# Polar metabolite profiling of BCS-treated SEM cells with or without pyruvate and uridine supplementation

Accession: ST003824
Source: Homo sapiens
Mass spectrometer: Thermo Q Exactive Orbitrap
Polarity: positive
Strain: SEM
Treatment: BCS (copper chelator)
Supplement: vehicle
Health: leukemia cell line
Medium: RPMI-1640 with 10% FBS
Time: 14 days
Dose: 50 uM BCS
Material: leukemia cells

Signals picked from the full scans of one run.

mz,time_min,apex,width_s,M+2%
413.950,5.64,1.3e5,60,-
132.095,5.64,8.4e4,19,-
182.190,5.64,6.3e4,21,-
215.138,5.64,4.5e4,15,-
350.984,5.66,1.1e5,38,-
213.148,5.66,3.9e4,22,-
120.044,5.66,3.7e4,19,-
398.974,5.69,2.0e5,9,-
198.087,5.69,1.5e5,15,-
192.086,5.69,1.3e5,19,-
139.124,5.69,9.4e4,12,-
511.136,5.69,8.2e4,7,-
91.054,5.69,5.6e4,31,-
146.081,5.69,5.3e4,9,-
758.211,5.69,4.3e4,40,-
309.125,5.71,4.2e5,7,-
535.090,5.71,3.2e5,12,-
403.002,5.71,2.5e5,9,-
394.014,5.71,2.2e5,10,-
160.042,5.71,2.1e5,7,-
345.085,5.71,1.4e5,7,-
171.076,5.71,8.8e4,9,-
581.007,5.71,8.4e4,42,-
275.087,5.71,6.9e4,16,-
492.984,5.71,6.0e4,34,-
217.117,5.71,5.1e4,7,-
415.095,5.74,4.2e5,9,-
153.042,5.74,2.0e5,75,-
141.065,5.74,1.9e5,9,-
382.999,5.74,1.7e5,79,-
173.128,5.74,1.3e5,13,-
366.984,5.74,1.2e5,31,-
188.091,5.74,1.2e5,10,-
431.091,5.74,9.7e4,10,-
122.005,5.74,4.9e4,91,-
108.044,5.74,4.6e4,15,-
162.112,5.74,4.0e4,10,-
631.797,5.76,3.7e5,9,-
352.017,5.76,3.4e5,21,-
672.826,5.76,2.3e5,7,-
